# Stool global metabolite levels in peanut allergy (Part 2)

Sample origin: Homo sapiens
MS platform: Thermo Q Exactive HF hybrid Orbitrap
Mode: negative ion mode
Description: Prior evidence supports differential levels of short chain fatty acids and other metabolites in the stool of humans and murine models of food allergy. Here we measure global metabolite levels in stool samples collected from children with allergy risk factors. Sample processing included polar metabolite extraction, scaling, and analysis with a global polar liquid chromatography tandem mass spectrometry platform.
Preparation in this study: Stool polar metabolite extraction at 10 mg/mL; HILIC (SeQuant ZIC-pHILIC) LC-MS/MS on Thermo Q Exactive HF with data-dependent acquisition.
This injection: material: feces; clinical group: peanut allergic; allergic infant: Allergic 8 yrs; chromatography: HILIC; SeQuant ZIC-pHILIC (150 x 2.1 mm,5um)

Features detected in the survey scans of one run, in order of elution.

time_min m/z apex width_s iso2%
11.21 269.0880 8.0e4 34 -
11.21 237.0612 7.5e4 52 -
11.21 278.0669 6.5e4 11 -
11.21 288.0724 6.4e4 24 -
11.21 157.0500 5.8e4 27 -
11.21 160.0610 5.6e4 18 -
11.21 343.1763 5.1e4 12 -
11.21 202.0353 4.5e4 12 -
11.21 180.0659 4.1e4 22 -
11.23 260.0774 1.7e5 22 -
11.23 85.0283 1.3e5 15 -
11.23 146.0127 1.2e5 7 -
11.23 115.0387 8.9e4 20 -
11.23 199.0607 7.9e4 18 -
11.23 272.0621 6.5e4 16 -
11.23 95.9793 6.1e4 9 -
11.23 94.9626 5.3e4 8 -
11.23 275.1138 5.1e4 18 -
11.23 117.0550 4.7e4 18 -
11.23 190.0174 4.5e4 7 -
11.23 124.0008 4.2e4 14 -
11.23 389.0721 4.1e4 17 -
11.23 285.0609 4.0e4 14 -
11.26 244.0824 1.6e5 15 -
11.26 101.0235 1.2e5 25 -
11.26 71.0126 1.1e5 19 -
11.26 326.1086 1.1e5 13 -
11.26 267.0720 9.6e4 19 -
11.26 170.0452 9.4e4 15 -
11.26 231.0699 7.9e4 10 -
11.26 92.0465 7.3e4 7 -
11.26 134.9604 7.2e4 23 -
11.26 219.0869 7.0e4 14 -
11.26 275.0770 6.9e4 25 -
11.26 244.0458 6.9e4 11 -
11.26 339.0929 6.1e4 21 -
11.26 245.0776 6.0e4 17 -
11.26 279.0716 5.6e4 17 -
11.26 117.0184 4.7e4 30 -
11.28 290.0878 1.7e5 14 -
11.28 246.0616 1.5e5 18 -
11.28 144.6360 1.3e5 5 -
11.28 145.4649 1.2e5 17 -
11.28 233.0663 1.2e5 68 -
11.28 232.0281 9.1e4 14 -
11.28 176.0638 9.0e4 17 -
11.28 113.0235 8.7e4 11 -
11.28 247.0820 7.6e4 20 -
11.28 239.0669 7.3e4 18 -
11.28 263.0770 6.0e4 25 -
11.28 269.0666 5.8e4 16 -
11.28 255.0620 5.5e4 15 -
11.28 293.0990 5.3e4 7 -
11.28 169.0500 5.0e4 29 -
11.28 336.1297 4.9e4 7 -
11.28 138.0552 4.1e4 7 -
11.28 91.0368 4.1e4 15 -
11.28 140.0345 4.0e4 14 -
11.31 288.1195 2.3e5 18 -
11.31 146.0766 1.3e5 11 -
11.31 215.0667 9.3e4 11 -
11.31 145.1136 8.4e4 9 -
11.31 276.0721 7.3e4 22 -
11.31 123.9012 6.8e4 13 -
11.31 144.0658 6.8e4 11 -
11.31 119.0341 6.5e4 21 -
11.31 248.0229 6.5e4 17 -
11.31 292.1037 6.3e4 20 -
11.31 259.1185 5.7e4 10 -
11.31 133.0862 5.6e4 10 -
11.31 129.0911 5.3e4 15 -
11.31 135.0445 4.3e4 15 -
11.31 77.9435 4.1e4 9 -
11.33 143.1072 1.4e5 19 -
11.33 201.0073 1.3e5 4 -
11.33 199.0243 1.3e5 20 -
11.33 127.0393 1.1e5 7 -
11.33 81.0334 1.0e5 17 -
11.33 181.0136 9.9e4 11 -
11.33 162.0482 9.0e4 11 -
11.33 198.0402 8.8e4 10 -
11.33 95.9791 8.6e4 25 -
11.33 395.1710 8.2e4 13 -
11.33 131.0895 7.9e4 6 -
11.33 305.0879 7.4e4 7 -
11.33 145.0752 6.9e4 14 -
11.33 227.0555 6.5e4 10 -
11.33 281.0776 5.9e4 13 -
11.33 126.0164 5.4e4 10 -
11.33 98.0236 5.3e4 9 -
11.33 94.0288 5.0e4 10 -
11.35 183.0290 1.5e5 14 -
11.35 249.0613 1.2e5 18 -
11.35 146.0216 1.2e5 11 -
11.35 226.0352 1.0e5 22 -
11.35 91.0388 8.4e4 14 -
11.35 199.1697 8.0e4 12 -
11.35 313.0898 7.5e4 8 -
11.35 153.0185 7.2e4 21 -
11.35 90.0264 7.0e4 39 -
11.35 144.6687 7.0e4 14 -
11.35 197.0811 6.7e4 12 -
11.35 207.0244 6.2e4 8 -
11.35 325.1139 5.3e4 14 -
11.35 77.9465 4.1e4 7 -
11.38 111.0192 1.3e5 7 -
11.38 96.9687 1.1e5 26 -
11.38 128.0345 1.1e5 14 -
11.38 260.1136 1.0e5 15 -
11.38 253.0827 1.0e5 19 -
11.38 117.0545 8.4e4 24 -
11.38 139.0392 7.9e4 11 -
11.38 145.4323 7.8e4 9 -
11.38 148.0428 7.5e4 12 -
11.38 209.0450 6.8e4 22 -
11.38 92.0204 5.9e4 16 -
11.38 187.0245 5.7e4 10 -
11.40 124.0067 1.6e5 12 -
11.40 278.1241 1.5e5 12 -
11.40 155.0341 1.4e5 16 -
11.40 201.0077 1.4e5 9 -
11.40 115.0756 1.2e5 40 -
11.40 188.0085 1.1e5 9 -
11.40 144.0662 8.7e4 13 -
11.40 367.0813 6.6e4 24 -
11.40 275.0674 5.5e4 15 -
11.42 131.0707 1.4e5 18 -
11.42 72.0092 1.1e5 11 -
11.42 129.0549 8.2e4 26 -
11.42 103.9980 5.6e4 14 -
11.44 170.0453 6.5e4 15 -
11.44 250.0928 4.2e4 29 -
11.46 144.0773 7.0e4 7 -
11.46 151.0391 6.5e4 41 -
11.46 125.0348 5.8e4 14 -
11.46 124.0059 5.6e4 18 -
11.48 264.1086 7.3e4 13 -
11.48 148.0429 7.2e4 16 -
11.48 329.1026 6.0e4 8 -
11.48 217.0826 6.0e4 19 -
11.48 102.0633 5.3e4 8 -
11.51 287.1500 1.6e5 14 -
11.51 166.0536 9.9e4 21 -
11.51 143.0709 7.6e4 9 -
11.51 187.0353 6.7e4 13 -
11.51 172.9573 4.3e4 8 -
11.51 177.0822 4.0e4 14 -
11.53 205.0712 1.9e5 21 -
11.53 265.0829 8.7e4 15 -
11.53 134.9604 6.6e4 12 -
11.55 114.0551 2.3e5 19 -
11.55 195.0294 2.0e5 18 -
11.57 173.0160 7.8e4 10 -
11.57 144.0775 6.0e4 7 -
11.57 94.9632 6.0e4 10 -
11.57 131.0899 5.6e4 26 -
11.57 159.0295 4.1e4 18 -
11.59 195.0382 1.6e5 13 -
11.59 204.0509 1.3e5 50 -
11.59 197.0120 5.9e4 17 -
11.62 173.0967 1.5e5 11 -
11.62 270.0617 7.1e4 22 -
11.62 91.0387 6.0e4 13 -
11.62 89.0428 5.9e4 12 -
11.62 279.0721 5.6e4 10 -
11.62 117.0185 5.2e4 6 -
11.62 369.1026 4.4e4 7 -
11.65 259.0821 1.5e5 18 -
11.65 229.0348 1.4e5 22 -
11.65 288.1199 1.4e5 33 -
11.65 242.0667 1.1e5 16 -
11.65 96.9764 1.1e5 18 -
11.65 131.0454 9.7e4 21 -
11.65 94.9961 8.0e4 20 -
11.65 152.0013 7.4e4 15 -
11.65 256.0824 6.7e4 10 -
11.65 359.0614 5.9e4 8 -
11.65 174.0531 5.8e4 13 -
11.65 131.0819 5.8e4 8 -
11.65 157.0501 5.6e4 12 -
11.65 91.0389 5.0e4 17 -
11.65 309.1095 4.5e4 8 -
11.65 248.0228 4.4e4 14 -
11.65 190.1079 4.4e4 11 -
11.68 93.0335 1.7e5 42 -
11.68 157.1227 1.7e5 103 -
11.68 173.0148 1.6e5 16 -
11.68 95.9791 1.4e5 21 -
11.68 171.1385 1.1e5 46 -
11.68 176.0346 8.2e4 25 -
11.68 273.0615 8.0e4 45 -
11.68 275.0771 7.7e4 29 -
11.68 249.0974 7.7e4 15 -
11.68 488.1624 7.2e4 18 -
11.68 331.1396 6.7e4 11 -
11.68 155.0453 6.6e4 10 -
11.68 149.0526 5.8e4 9 -
11.68 257.0777 5.7e4 18 -
11.68 227.0557 5.7e4 24 -
11.68 235.1701 5.5e4 15 -
11.68 320.0111 5.5e4 9 -
11.68 166.0503 5.5e4 14 -
11.68 331.1760 5.5e4 8 -
11.68 158.0814 5.3e4 15 -
11.68 295.0673 5.3e4 6 -
11.68 278.0337 5.1e4 11 -
11.68 236.0767 4.9e4 8 -
11.68 176.0710 4.8e4 8 -
11.68 285.1347 4.6e4 9 -
11.68 292.1040 4.3e4 15 -
11.68 208.0199 4.1e4 13 -
11.68 107.8818 4.0e4 5 -
11.68 465.1181 4.0e4 5 -
11.70 129.0661 1.3e5 15 -
11.70 188.9619 9.1e4 13 -
11.70 262.0927 8.3e4 18 -
11.70 76.9689 8.2e4 34 -
11.70 173.0983 7.2e4 15 -
11.70 124.0396 6.4e4 11 -
11.70 243.0177 5.9e4 20 -
11.70 196.0609 5.9e4 9 -
11.70 129.0185 5.3e4 9 -
11.70 274.0932 4.8e4 9 -
11.70 124.0390 4.6e4 14 -
11.70 214.0714 4.4e4 10 -
11.70 278.0878 4.4e4 24 -
11.70 389.1204 4.1e4 11 -
11.70 272.0775 4.1e4 11 -
11.73 342.0915 2.0e5 14 -
11.73 146.4647 1.5e5 11 -
11.73 145.6273 1.4e5 12 -
11.73 331.0459 9.3e4 14 -
11.73 246.0979 7.2e4 26 -
11.73 129.0548 6.8e4 20 -
11.73 280.0202 6.3e4 12 -
11.73 146.4315 5.6e4 13 -
11.73 173.0920 5.3e4 9 -
11.73 145.6601 5.1e4 15 -
11.73 89.0080 5.0e4 42 -
11.73 102.0363 4.2e4 11 -
11.76 147.0422 2.4e5 16 -
11.76 287.0772 1.0e5 28 -
11.76 276.1085 8.8e4 25 -
11.76 111.0189 7.5e4 26 -
11.76 174.0764 6.5e4 13 -
11.76 90.0268 5.8e4 22 -
11.76 123.9011 5.7e4 9 -
11.76 130.0500 5.1e4 9 -
11.76 303.0716 5.1e4 21 -
11.76 321.0826 4.8e4 17 -
11.76 309.1189 4.6e4 9 -
11.78 202.0028 2.2e5 20 -
11.78 246.0616 2.0e5 38 -
11.78 198.0404 1.6e5 15 -
11.78 121.0287 1.5e5 22 -
11.78 115.0755 1.2e5 43 -
11.78 101.0235 8.8e4 14 -
11.78 316.1400 8.1e4 12 -
11.78 373.1863 7.1e4 13 -
11.78 94.9966 5.2e4 25 -
11.78 135.0445 5.1e4 15 -
11.78 304.1039 4.4e4 9 -
11.78 107.8775 4.1e4 22 -
11.81 182.0453 2.5e5 16 -
11.81 273.1456 2.3e5 13 -
11.81 217.0349 1.8e5 58 -
11.81 234.0615 1.5e5 34 -
11.81 175.0435 1.1e5 14 -
11.81 131.0707 1.0e5 24 -
11.81 95.9791 9.8e4 19 -
11.81 337.0627 7.6e4 20 -
11.81 113.0235 6.8e4 6 -
11.81 146.1093 6.3e4 12 -
11.81 96.9751 4.8e4 12 -
11.81 344.0981 4.6e4 8 -
11.81 115.0386 4.3e4 16 -
11.83 245.0775 7.0e4 26 -
11.83 227.0671 6.9e4 12 -
11.83 75.0075 6.0e4 16 -
11.83 263.0770 5.7e4 32 -
11.83 232.0822 5.0e4 8 -
11.83 255.0623 4.7e4 13 -
11.86 176.0557 4.3e4 15 -
11.88 159.0291 1.7e5 16 -
11.88 171.0293 1.5e5 15 -
11.88 274.0567 1.2e5 23 -
11.88 96.9688 1.0e5 26 -
11.88 98.0237 6.5e4 15 -
11.88 176.0350 5.3e4 9 -
11.88 125.0349 5.0e4 14 -
11.88 143.0338 4.5e4 7 -
11.88 99.0440 4.0e4 22 -
11.90 196.0246 1.3e5 31 -
11.90 245.0664 1.3e5 23 -
11.90 267.0720 1.2e5 20 -
11.90 213.0399 1.2e5 27 -
11.90 164.0711 1.0e5 32 -
11.90 276.0724 9.9e4 34 -
11.90 286.0024 7.4e4 20 -
11.90 115.0026 6.9e4 7 -
11.90 157.0135 4.7e4 15 -
11.90 279.0830 4.0e4 8 -
11.93 301.0652 2.1e5 11 -
11.93 173.0450 1.0e5 20 -
11.93 166.0537 9.3e4 20 -
11.93 126.0164 4.6e4 8 -
11.93 119.0341 4.0e4 15 -
11.95 290.0882 2.4e5 17 -
11.95 103.0390 1.9e5 7 -
11.95 274.1042 6.4e4 12 -
11.95 131.6700 5.4e4 14 -
11.95 147.4529 4.8e4 12 -
11.95 232.0464 4.5e4 8 -
11.95 74.9896 4.1e4 8 -
11.95 146.6070 4.1e4 12 -
11.97 187.9871 9.8e4 16 -
11.97 231.0617 9.4e4 27 -
11.97 265.0927 6.2e4 15 -
11.97 114.0185 5.6e4 8 -
11.97 123.9012 5.3e4 20 -
11.97 169.0499 4.6e4 17 -
11.97 122.0239 4.5e4 7 -
11.97 96.9763 4.5e4 13 -
11.97 281.2484 3.9e4 24 -
11.99 115.0027 1.3e5 10 -
11.99 133.0264 8.9e4 16 -
11.99 185.0447 7.7e4 18 -
11.99 265.0675 7.3e4 13 -
11.99 129.0549 6.4e4 8 -
11.99 91.0389 6.1e4 48 -
11.99 92.0205 5.7e4 25 -
11.99 291.0720 4.8e4 20 -
11.99 96.9750 4.1e4 8 -
12.01 103.0391 1.7e5 8 -
12.01 152.0345 6.3e4 11 -
12.01 200.0563 6.0e4 8 -
12.01 114.0188 5.7e4 10 -
12.01 160.0607 5.5e4 17 -
12.01 116.0479 4.9e4 15 -
12.01 136.0396 4.2e4 13 -
12.03 265.0564 2.6e5 17 -
12.03 271.0458 1.5e5 14 -
12.03 216.0120 1.1e5 14 -
12.03 474.1462 1.0e5 13 -
12.03 261.0614 9.4e4 44 -
12.03 259.0458 8.9e4 22 -
12.03 275.0883 8.6e4 16 -
12.03 243.0618 7.3e4 20 -
12.03 103.9981 6.4e4 13 -
12.03 87.0078 6.0e4 23 -
12.03 224.0196 5.8e4 11 -
12.03 232.0824 5.3e4 15 -
12.03 117.0548 5.0e4 23 -
12.03 251.0772 4.1e4 23 -
12.05 207.0505 2.3e5 39 18
12.05 219.0506 2.2e5 46 -
12.05 142.0502 1.5e5 13 -
12.05 231.0506 1.3e5 39 -
12.05 202.0352 1.2e5 14 -
12.05 115.0029 9.8e4 7 -
12.05 212.0558 9.8e4 14 -
12.05 205.0348 9.7e4 24 -
12.05 218.0124 8.5e4 14 -
12.05 131.0706 7.3e4 19 -
12.05 90.0268 5.9e4 5 -
12.05 249.0978 5.7e4 16 -
12.05 117.0544 5.6e4 13 -
12.05 125.0350 5.5e4 10 -
12.05 314.0880 5.3e4 10 -
12.05 143.0343 5.0e4 15 -
12.05 139.0506 4.1e4 10 -
12.07 146.9963 2.5e5 9 -
12.07 189.0398 2.1e5 28 -
12.07 225.0512 1.8e5 13 -
12.07 103.0391 1.2e5 5 -
12.07 185.0453 6.6e4 13 -
12.07 259.1185 6.2e4 11 -
12.07 209.0122 4.5e4 13 -
12.07 129.0549 4.3e4 21 -
12.07 229.0461 4.0e4 12 -
12.09 114.0552 2.1e5 93 -
12.09 193.0347 1.9e5 19 -
12.09 297.0977 1.8e5 14 -
12.09 264.0511 1.4e5 16 -
12.09 156.0296 1.0e5 15 -
12.09 95.9791 7.2e4 22 -
12.09 229.0354 6.8e4 10 -
12.09 90.9847 6.1e4 11 -
12.09 145.0138 5.7e4 11 -
12.09 90.9851 5.4e4 13 -
12.09 159.0115 5.3e4 11 -
12.09 96.9764 5.0e4 17 -
12.09 303.0835 4.7e4 14 -
12.11 203.0015 2.7e5 14 -
12.11 163.0064 2.3e5 11 -
12.11 115.0392 1.5e5 11 -
12.11 168.0295 1.5e5 13 -
12.11 102.0551 1.3e5 27 -
12.11 204.0330 7.9e4 16 -
12.11 205.0712 7.6e4 24 -
